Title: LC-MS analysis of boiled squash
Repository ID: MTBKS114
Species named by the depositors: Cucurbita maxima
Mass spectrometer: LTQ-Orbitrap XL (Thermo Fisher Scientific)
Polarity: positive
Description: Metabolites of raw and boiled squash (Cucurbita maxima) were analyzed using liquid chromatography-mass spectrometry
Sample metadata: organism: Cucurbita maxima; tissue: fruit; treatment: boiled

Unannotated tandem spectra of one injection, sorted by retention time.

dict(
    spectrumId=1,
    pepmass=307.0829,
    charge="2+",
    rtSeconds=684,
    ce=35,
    mz=np.array([130.0649, 242.6703, 269.6703, 275.7199, 298.5552, 355.0659, 380.9244, 409.0825, 484.0688, 538.2084]),
    relInt=np.array([90, 29, 33, 46, 86, 100, 8, 11, 53, 14])
)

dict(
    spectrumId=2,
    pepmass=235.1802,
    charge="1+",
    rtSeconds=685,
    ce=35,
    mz=np.array([86.0344, 87.0479]),
    relInt=np.array([100, 5])
)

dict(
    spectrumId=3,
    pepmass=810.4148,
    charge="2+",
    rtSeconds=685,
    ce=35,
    mz=np.array([665.9965, 679.8145, 680.4712, 722.4167, 736.2972, 736.9966, 788.0563, 1065.4828, 1164.4825, 1165.5054]),
    relInt=np.array([24, 55, 51, 15, 100, 97, 30, 16, 34, 17])
)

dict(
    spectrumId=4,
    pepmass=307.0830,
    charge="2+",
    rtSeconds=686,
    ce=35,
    mz=np.array([130.0233, 242.5606, 269.6889, 275.5191, 298.5172, 355.0629, 380.9452, 409.0956, 484.0825, 538.1282]),
    relInt=np.array([93, 18, 24, 34, 71, 100, 5, 13, 59, 13])
)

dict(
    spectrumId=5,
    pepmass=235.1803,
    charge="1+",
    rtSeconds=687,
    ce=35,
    mz=np.array([86.0516, 87.0282]),
    relInt=np.array([100, 6])
)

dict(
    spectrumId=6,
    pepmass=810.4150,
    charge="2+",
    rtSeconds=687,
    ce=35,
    mz=np.array([665.9019, 679.8809, 680.5315, 722.6260, 736.3843, 737.0489, 787.8354, 788.5872, 1164.4344, 1165.4602]),
    relInt=np.array([15, 49, 35, 21, 100, 74, 15, 14, 29, 15])
)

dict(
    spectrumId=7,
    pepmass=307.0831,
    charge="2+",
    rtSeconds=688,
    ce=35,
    mz=np.array([130.0691, 242.5992, 269.5961, 275.5771, 298.5694, 355.1659, 381.0096, 409.1404, 484.0684, 538.1171]),
    relInt=np.array([91, 29, 28, 43, 81, 100, 7, 12, 58, 16])
)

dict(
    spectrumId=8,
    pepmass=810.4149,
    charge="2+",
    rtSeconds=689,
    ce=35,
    mz=np.array([666.1388, 679.8194, 680.5342, 722.5466, 736.5482, 737.4512, 788.0262, 1065.4061, 1164.4636, 1165.4492]),
    relInt=np.array([14, 37, 24, 12, 100, 15, 16, 8, 21, 11])
)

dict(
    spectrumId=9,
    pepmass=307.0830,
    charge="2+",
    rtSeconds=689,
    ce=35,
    mz=np.array([129.9968, 242.7494, 269.5980, 275.4978, 298.5487, 355.0839, 409.1961, 466.1957, 484.1402, 538.0428]),
    relInt=np.array([82, 28, 29, 47, 92, 100, 18, 7, 57, 17])
)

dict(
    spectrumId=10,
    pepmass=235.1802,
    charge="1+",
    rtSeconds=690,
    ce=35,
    mz=np.array([86.0243, 87.1564]),
    relInt=np.array([100, 6])
)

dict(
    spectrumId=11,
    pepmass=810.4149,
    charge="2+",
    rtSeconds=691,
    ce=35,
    mz=np.array([665.8815, 679.7820, 680.5547, 722.6176, 736.5620, 737.4875, 788.0884, 1164.4242, 1165.5159, 1221.5073]),
    relInt=np.array([9, 26, 28, 13, 100, 9, 16, 17, 13, 9])
)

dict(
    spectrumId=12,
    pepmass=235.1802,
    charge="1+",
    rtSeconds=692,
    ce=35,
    mz=np.array([86.0522, 87.0588]),
    relInt=np.array([100, 6])
)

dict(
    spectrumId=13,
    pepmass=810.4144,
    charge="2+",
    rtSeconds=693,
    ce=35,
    mz=np.array([666.0691, 680.1993, 723.0942, 736.3436, 737.0604, 788.1188, 1065.3860, 1164.4185, 1165.5421, 1221.5214]),
    relInt=np.array([19, 78, 12, 100, 64, 25, 12, 26, 17, 12])
)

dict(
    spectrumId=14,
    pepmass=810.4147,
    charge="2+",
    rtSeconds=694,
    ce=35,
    mz=np.array([666.6691, 680.1387, 722.4810, 736.5529, 737.4811, 787.9067, 788.6180, 1065.4314, 1164.4645, 1165.4480]),
    relInt=np.array([9, 64, 11, 100, 21, 13, 9, 8, 22, 10])
)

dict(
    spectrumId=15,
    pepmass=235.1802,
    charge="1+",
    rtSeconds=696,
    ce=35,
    mz=np.array([86.0345, 87.0612]),
    relInt=np.array([100, 5])
)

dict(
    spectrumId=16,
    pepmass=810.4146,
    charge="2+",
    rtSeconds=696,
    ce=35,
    mz=np.array([665.8268, 680.0362, 680.9830, 722.4664, 736.3524, 737.0332, 788.0473, 1065.4045, 1164.4362, 1165.4855]),
    relInt=np.array([14, 79, 14, 16, 100, 71, 27, 15, 33, 20])
)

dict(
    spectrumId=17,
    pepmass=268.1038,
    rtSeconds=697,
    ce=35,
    mz=np.array([135.9948]),
    relInt=np.array([100])
)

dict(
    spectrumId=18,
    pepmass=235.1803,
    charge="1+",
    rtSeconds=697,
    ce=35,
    mz=np.array([86.0425, 87.0620]),
    relInt=np.array([100, 6])
)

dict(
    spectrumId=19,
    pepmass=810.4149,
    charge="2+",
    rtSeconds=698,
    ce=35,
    mz=np.array([666.0153, 679.8159, 680.5021, 722.6556, 736.3486, 737.0456, 788.1078, 1065.4230, 1164.4926, 1165.4595]),
    relInt=np.array([23, 46, 43, 18, 100, 71, 26, 14, 30, 13])
)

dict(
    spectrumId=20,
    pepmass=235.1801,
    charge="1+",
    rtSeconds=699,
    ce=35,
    mz=np.array([86.0629, 87.0410]),
    relInt=np.array([100, 4])
)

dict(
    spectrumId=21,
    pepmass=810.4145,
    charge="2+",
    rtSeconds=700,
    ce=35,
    mz=np.array([665.9796, 679.9853, 681.0510, 722.5980, 736.5706, 737.5148, 788.0138, 1164.5195, 1165.4960, 1221.4436]),
    relInt=np.array([13, 57, 8, 15, 100, 13, 15, 18, 14, 10])
)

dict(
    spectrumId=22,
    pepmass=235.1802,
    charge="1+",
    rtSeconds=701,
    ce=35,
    mz=np.array([86.0595, 87.1377]),
    relInt=np.array([100, 5])
)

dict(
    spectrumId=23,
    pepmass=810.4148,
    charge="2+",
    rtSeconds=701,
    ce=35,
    mz=np.array([665.8253, 679.8279, 680.4713, 723.0372, 736.5745, 737.5732, 787.7908, 788.5389, 1164.4592, 1165.5630]),
    relInt=np.array([8, 26, 27, 8, 100, 8, 8, 10, 19, 10])
)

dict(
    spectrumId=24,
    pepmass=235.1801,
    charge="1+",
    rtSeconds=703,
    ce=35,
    mz=np.array([86.0195, 87.0793]),
    relInt=np.array([100, 5])
)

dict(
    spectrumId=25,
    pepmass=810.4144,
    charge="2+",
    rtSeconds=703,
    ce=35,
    mz=np.array([666.1357, 679.7781, 680.5551, 736.2928, 737.0104, 788.0856, 1065.3951, 1164.4956, 1165.4565, 1221.4561]),
    relInt=np.array([22, 52, 47, 100, 83, 26, 14, 33, 19, 14])
)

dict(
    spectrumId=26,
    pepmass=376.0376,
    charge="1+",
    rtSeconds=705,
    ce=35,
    mz=np.array([307.9854, 309.0150]),
    relInt=np.array([100, 4])
)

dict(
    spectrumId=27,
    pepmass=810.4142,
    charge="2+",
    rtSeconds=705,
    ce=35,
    mz=np.array([665.8100, 679.8359, 680.5547, 723.0333, 736.5396, 737.4404, 788.1342, 1164.4767, 1165.5374, 1221.4363]),
    relInt=np.array([13, 39, 26, 11, 100, 16, 19, 18, 13, 10])
)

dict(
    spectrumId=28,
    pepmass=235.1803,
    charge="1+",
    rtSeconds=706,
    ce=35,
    mz=np.array([86.0277, 87.0239]),
    relInt=np.array([100, 5])
)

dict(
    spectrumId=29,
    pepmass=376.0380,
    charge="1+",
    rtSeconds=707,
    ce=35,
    mz=np.array([307.9521, 309.0364]),
    relInt=np.array([100, 5])
)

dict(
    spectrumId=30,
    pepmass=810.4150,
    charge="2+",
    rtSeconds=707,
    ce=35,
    mz=np.array([666.0317, 679.8157, 680.4604, 722.5563, 736.5297, 737.4555, 788.2991, 1164.4241, 1165.5179, 1221.4629]),
    relInt=np.array([11, 27, 22, 9, 100, 16, 17, 20, 10, 9])
)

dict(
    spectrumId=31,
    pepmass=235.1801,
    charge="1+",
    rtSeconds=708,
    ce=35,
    mz=np.array([86.0816, 87.0260]),
    relInt=np.array([100, 5])
)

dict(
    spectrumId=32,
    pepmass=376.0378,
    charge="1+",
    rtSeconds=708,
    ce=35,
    mz=np.array([307.9385, 308.9238]),
    relInt=np.array([100, 6])
)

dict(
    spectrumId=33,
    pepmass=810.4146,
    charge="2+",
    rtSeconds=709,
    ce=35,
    mz=np.array([666.0762, 679.7785, 680.4728, 722.6800, 736.3788, 737.0120, 787.8315, 1065.4442, 1164.4795, 1165.4773]),
    relInt=np.array([24, 50, 46, 27, 100, 76, 17, 17, 33, 20])
)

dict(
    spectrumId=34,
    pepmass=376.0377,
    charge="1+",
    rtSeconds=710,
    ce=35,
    mz=np.array([307.9189, 308.9919]),
    relInt=np.array([100, 5])
)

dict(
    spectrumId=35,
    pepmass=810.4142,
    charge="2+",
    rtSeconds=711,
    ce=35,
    mz=np.array([665.8388, 666.5552, 680.0458, 680.9938, 722.8489, 736.2631, 737.0049, 788.0264, 1164.4991, 1165.4929]),
    relInt=np.array([14, 14, 85, 16, 22, 100, 98, 30, 35, 15])
)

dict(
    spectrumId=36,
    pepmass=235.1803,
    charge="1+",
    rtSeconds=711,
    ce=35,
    mz=np.array([86.0412, 87.0832]),
    relInt=np.array([100, 5])
)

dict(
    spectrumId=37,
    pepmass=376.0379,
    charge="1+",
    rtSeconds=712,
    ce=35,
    mz=np.array([307.9573, 308.9862]),
    relInt=np.array([100, 5])
)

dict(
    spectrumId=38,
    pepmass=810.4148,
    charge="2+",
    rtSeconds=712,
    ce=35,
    mz=np.array([665.8255, 679.9737, 681.0044, 736.3348, 737.0458, 787.7979, 1065.4150, 1164.5463, 1165.5034, 1221.4463]),
    relInt=np.array([14, 78, 14, 100, 75, 14, 14, 30, 16, 14])
)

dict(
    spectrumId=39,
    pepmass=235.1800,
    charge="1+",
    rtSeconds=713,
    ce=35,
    mz=np.array([86.0511, 87.0436]),
    relInt=np.array([100, 6])
)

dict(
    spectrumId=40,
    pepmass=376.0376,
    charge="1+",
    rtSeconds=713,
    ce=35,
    mz=np.array([307.9241, 308.9821]),
    relInt=np.array([100, 6])
)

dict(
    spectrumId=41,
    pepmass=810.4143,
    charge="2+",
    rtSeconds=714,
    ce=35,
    mz=np.array([666.1059, 680.0327, 680.9268, 722.6221, 736.6692, 787.8341, 1065.4740, 1164.5261, 1165.4875, 1221.4471]),
    relInt=np.array([13, 48, 8, 12, 100, 12, 8, 21, 9, 8])
)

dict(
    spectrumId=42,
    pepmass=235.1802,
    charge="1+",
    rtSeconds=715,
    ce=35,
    mz=np.array([86.0303, 87.1252]),
    relInt=np.array([100, 5])
)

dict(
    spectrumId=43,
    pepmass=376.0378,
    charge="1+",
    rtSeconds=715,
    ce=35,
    mz=np.array([307.9519, 308.9127]),
    relInt=np.array([100, 8])
)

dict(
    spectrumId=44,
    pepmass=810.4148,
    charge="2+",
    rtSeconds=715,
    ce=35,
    mz=np.array([666.0751, 679.7775, 680.5250, 722.6664, 736.3409, 737.0518, 788.0723, 1065.4824, 1164.5095, 1165.5422]),
    relInt=np.array([22, 44, 42, 23, 100, 80, 23, 14, 29, 17])
)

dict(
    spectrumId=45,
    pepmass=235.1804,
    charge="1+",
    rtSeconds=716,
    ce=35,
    mz=np.array([86.0195, 87.0938]),
    relInt=np.array([100, 5])
)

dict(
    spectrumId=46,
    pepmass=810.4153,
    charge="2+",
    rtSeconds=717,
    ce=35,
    mz=np.array([666.0780, 680.0245, 723.0828, 736.3272, 737.0483, 788.0599, 1065.4380, 1164.4727, 1165.4530, 1221.5074]),
    relInt=np.array([21, 80, 14, 100, 75, 27, 15, 31, 19, 13])
)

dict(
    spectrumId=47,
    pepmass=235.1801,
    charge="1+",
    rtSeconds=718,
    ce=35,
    mz=np.array([86.0453, 87.0441]),
    relInt=np.array([100, 6])
)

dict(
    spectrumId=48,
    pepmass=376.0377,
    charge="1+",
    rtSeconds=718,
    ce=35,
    mz=np.array([307.9567, 308.9789]),
    relInt=np.array([100, 7])
)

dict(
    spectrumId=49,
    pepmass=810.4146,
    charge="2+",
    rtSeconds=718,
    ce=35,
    mz=np.array([665.8255, 679.8195, 680.4803, 722.5794, 736.5556, 737.5015, 788.0723, 1065.4465, 1164.4790, 1165.4463]),
    relInt=np.array([9, 30, 33, 18, 100, 15, 20, 12, 21, 11])
)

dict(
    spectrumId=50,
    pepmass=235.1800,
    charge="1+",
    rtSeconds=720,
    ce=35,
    mz=np.array([86.0314, 87.0763]),
    relInt=np.array([100, 5])
)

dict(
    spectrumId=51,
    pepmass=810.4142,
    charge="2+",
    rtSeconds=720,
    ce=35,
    mz=np.array([666.0951, 679.7535, 680.5139, 722.5815, 736.3654, 737.0140, 787.7913, 788.5505, 1164.4567, 1165.4956]),
    relInt=np.array([20, 46, 41, 20, 100, 62, 12, 16, 28, 17])
)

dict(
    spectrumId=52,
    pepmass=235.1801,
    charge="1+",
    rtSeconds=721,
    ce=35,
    mz=np.array([86.0379, 87.0562]),
    relInt=np.array([100, 6])
)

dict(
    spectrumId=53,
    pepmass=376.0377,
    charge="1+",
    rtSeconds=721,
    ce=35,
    mz=np.array([307.9359, 308.9648]),
    relInt=np.array([100, 6])
)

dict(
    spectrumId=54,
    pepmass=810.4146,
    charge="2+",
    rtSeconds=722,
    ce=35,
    mz=np.array([665.8115, 679.7693, 680.4086, 722.5527, 736.2921, 736.8984, 787.9544, 1065.4431, 1164.5275, 1221.4716]),
    relInt=np.array([13, 56, 13, 19, 100, 25, 24, 13, 33, 17])
)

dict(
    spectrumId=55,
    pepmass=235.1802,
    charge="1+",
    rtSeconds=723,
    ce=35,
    mz=np.array([86.0298, 87.0782]),
    relInt=np.array([100, 5])
)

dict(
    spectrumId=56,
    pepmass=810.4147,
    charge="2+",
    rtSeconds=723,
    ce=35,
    mz=np.array([666.0040, 679.9420, 722.5016, 736.4714, 787.8202, 793.2009, 1065.3702, 1164.4543, 1165.5128, 1221.4607]),
    relInt=np.array([14, 51, 14, 100, 12, 7, 10, 25, 8, 10])
)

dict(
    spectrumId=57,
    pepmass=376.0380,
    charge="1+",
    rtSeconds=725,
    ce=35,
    mz=np.array([307.9717, 308.9671]),
    relInt=np.array([100, 6])
)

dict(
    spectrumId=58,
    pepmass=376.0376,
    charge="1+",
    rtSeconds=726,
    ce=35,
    mz=np.array([307.9378, 308.9717]),
    relInt=np.array([100, 6])
)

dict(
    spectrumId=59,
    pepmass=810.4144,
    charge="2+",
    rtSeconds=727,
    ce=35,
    mz=np.array([665.9974, 679.7857, 680.4294, 722.5740, 736.4655, 787.9645, 793.2728, 1065.4255, 1164.4554, 1221.4855]),
    relInt=np.array([14, 39, 14, 14, 100, 19, 8, 10, 24, 9])
)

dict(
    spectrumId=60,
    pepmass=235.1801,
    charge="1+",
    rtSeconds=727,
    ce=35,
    mz=np.array([86.0551, 87.0167]),
    relInt=np.array([100, 5])
)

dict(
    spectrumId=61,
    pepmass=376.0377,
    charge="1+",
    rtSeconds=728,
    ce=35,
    mz=np.array([307.9095, 308.9837]),
    relInt=np.array([100, 5])
)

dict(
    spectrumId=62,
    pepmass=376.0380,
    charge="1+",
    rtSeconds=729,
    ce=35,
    mz=np.array([307.9453, 309.0126]),
    relInt=np.array([100, 6])
)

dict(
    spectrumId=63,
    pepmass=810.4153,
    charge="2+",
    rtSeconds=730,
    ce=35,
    mz=np.array([665.9844, 679.7826, 680.3842, 722.4868, 736.3307, 736.9550, 787.7838, 1065.4232, 1164.4878, 1221.4570]),
    relInt=np.array([16, 50, 11, 15, 100, 18, 15, 13, 32, 14])
)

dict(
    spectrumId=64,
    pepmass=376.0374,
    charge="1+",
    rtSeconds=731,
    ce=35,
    mz=np.array([307.9389, 308.9290]),
    relInt=np.array([100, 5])
)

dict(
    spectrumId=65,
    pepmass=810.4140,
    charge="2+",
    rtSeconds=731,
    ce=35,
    mz=np.array([665.8185, 679.9142, 722.5049, 736.4169, 787.8448, 801.6959, 1065.4088, 1164.4844, 1165.4946, 1221.4624]),
    relInt=np.array([14, 54, 12, 100, 17, 6, 11, 25, 6, 11])
)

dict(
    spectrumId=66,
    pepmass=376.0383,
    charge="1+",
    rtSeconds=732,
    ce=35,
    mz=np.array([307.9293, 308.9778]),
    relInt=np.array([100, 8])
)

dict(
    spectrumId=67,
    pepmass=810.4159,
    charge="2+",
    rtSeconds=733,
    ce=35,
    mz=np.array([666.0375, 679.7769, 680.4185, 722.5350, 736.4628, 788.0089, 793.1159, 1065.4225, 1164.4460, 1221.4009]),
    relInt=np.array([16, 42, 11, 15, 100, 18, 8, 9, 27, 12])
)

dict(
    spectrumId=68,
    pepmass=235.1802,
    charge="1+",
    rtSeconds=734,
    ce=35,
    mz=np.array([86.0406, 87.0496]),
    relInt=np.array([100, 5])
)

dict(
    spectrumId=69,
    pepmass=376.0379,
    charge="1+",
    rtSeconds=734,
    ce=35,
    mz=np.array([307.9545]),
    relInt=np.array([100])
)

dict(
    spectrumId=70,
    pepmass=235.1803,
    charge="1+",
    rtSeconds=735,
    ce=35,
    mz=np.array([86.0478, 87.0709]),
    relInt=np.array([100, 5])
)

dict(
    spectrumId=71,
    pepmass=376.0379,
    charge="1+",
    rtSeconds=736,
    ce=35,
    mz=np.array([307.9171]),
    relInt=np.array([100])
)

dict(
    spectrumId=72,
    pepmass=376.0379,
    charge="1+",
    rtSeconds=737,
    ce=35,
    mz=np.array([307.9659]),
    relInt=np.array([100])
)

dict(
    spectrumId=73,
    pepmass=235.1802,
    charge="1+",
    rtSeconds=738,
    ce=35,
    mz=np.array([86.0668, 87.1095]),
    relInt=np.array([100, 5])
)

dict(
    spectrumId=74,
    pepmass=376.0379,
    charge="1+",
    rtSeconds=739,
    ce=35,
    mz=np.array([307.9917]),
    relInt=np.array([100])
)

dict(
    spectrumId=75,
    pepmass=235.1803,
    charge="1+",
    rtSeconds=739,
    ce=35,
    mz=np.array([86.0449, 87.0672]),
    relInt=np.array([100, 5])
)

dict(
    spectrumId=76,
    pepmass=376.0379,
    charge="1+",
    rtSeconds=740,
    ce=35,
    mz=np.array([307.9648]),
    relInt=np.array([100])
)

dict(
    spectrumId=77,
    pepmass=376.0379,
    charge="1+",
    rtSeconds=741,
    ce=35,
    mz=np.array([307.9661, 308.9700]),
    relInt=np.array([100, 7])
)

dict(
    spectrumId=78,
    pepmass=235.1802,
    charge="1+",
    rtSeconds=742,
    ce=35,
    mz=np.array([86.0413, 87.0639]),
    relInt=np.array([100, 5])
)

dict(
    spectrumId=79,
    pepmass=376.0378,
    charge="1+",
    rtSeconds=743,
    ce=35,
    mz=np.array([307.9409, 308.9927]),
    relInt=np.array([100, 5])
)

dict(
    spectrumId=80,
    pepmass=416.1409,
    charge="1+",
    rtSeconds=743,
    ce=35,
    mz=np.array([152.0843, 284.1134]),
    relInt=np.array([5, 100])
)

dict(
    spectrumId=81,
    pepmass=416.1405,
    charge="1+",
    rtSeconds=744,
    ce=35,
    mz=np.array([152.0522, 284.1336, 285.0950]),
    relInt=np.array([5, 100, 8])
)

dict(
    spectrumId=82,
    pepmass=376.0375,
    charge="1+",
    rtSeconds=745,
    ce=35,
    mz=np.array([307.9376]),
    relInt=np.array([100])
)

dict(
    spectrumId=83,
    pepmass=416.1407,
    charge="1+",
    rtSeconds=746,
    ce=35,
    mz=np.array([152.0772, 284.1054, 285.1561]),
    relInt=np.array([5, 100, 8])
)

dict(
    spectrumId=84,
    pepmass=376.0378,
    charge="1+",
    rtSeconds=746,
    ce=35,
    mz=np.array([307.9219]),
    relInt=np.array([100])
)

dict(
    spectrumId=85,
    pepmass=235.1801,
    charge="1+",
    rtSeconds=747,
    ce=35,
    mz=np.array([86.0470, 87.1408]),
    relInt=np.array([100, 6])
)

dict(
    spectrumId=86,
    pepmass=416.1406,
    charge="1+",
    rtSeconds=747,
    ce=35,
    mz=np.array([152.0833, 284.0480, 285.1196]),
    relInt=np.array([5, 100, 8])
)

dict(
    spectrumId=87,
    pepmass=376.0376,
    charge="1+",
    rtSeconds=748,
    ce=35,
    mz=np.array([307.9603]),
    relInt=np.array([100])
)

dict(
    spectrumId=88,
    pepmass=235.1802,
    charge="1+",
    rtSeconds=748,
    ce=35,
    mz=np.array([86.0425, 87.0614]),
    relInt=np.array([100, 5])
)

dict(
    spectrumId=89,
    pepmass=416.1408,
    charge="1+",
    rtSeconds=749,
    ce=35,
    mz=np.array([152.1214, 284.0712, 285.1959]),
    relInt=np.array([5, 100, 7])
)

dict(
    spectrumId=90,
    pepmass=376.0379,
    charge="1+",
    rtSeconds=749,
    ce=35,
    mz=np.array([307.9020]),
    relInt=np.array([100])
)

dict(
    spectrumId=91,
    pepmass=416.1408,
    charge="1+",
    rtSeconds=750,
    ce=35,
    mz=np.array([152.1063, 284.1020, 285.0978]),
    relInt=np.array([5, 100, 7])
)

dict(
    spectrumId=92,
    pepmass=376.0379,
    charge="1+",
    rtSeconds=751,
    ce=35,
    mz=np.array([307.9003]),
    relInt=np.array([100])
)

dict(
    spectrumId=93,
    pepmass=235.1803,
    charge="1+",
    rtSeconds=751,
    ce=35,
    mz=np.array([86.0460, 87.1285]),
    relInt=np.array([100, 5])
)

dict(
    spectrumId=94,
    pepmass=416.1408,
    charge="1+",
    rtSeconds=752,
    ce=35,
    mz=np.array([152.1063, 284.0738, 285.1290]),
    relInt=np.array([5, 100, 7])
)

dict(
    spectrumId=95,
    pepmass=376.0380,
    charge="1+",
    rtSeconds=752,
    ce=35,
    mz=np.array([307.9483]),
    relInt=np.array([100])
)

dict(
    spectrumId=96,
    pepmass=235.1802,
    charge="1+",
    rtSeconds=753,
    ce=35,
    mz=np.array([86.0369, 87.0741]),
    relInt=np.array([100, 5])
)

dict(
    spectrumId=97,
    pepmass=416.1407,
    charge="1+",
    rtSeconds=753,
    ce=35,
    mz=np.array([152.0564, 284.1020, 285.1147]),
    relInt=np.array([5, 100, 7])
)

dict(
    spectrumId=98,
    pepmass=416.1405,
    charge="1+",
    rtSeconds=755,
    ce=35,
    mz=np.array([152.1155, 284.0860, 285.0969]),
    relInt=np.array([5, 100, 8])
)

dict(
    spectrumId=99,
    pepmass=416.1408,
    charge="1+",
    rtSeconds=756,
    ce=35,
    mz=np.array([152.0826, 284.1119, 285.1372]),
    relInt=np.array([5, 100, 7])
)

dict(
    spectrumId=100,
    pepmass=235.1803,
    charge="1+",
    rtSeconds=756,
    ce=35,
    mz=np.array([86.0369, 87.1057]),
    relInt=np.array([100, 5])
)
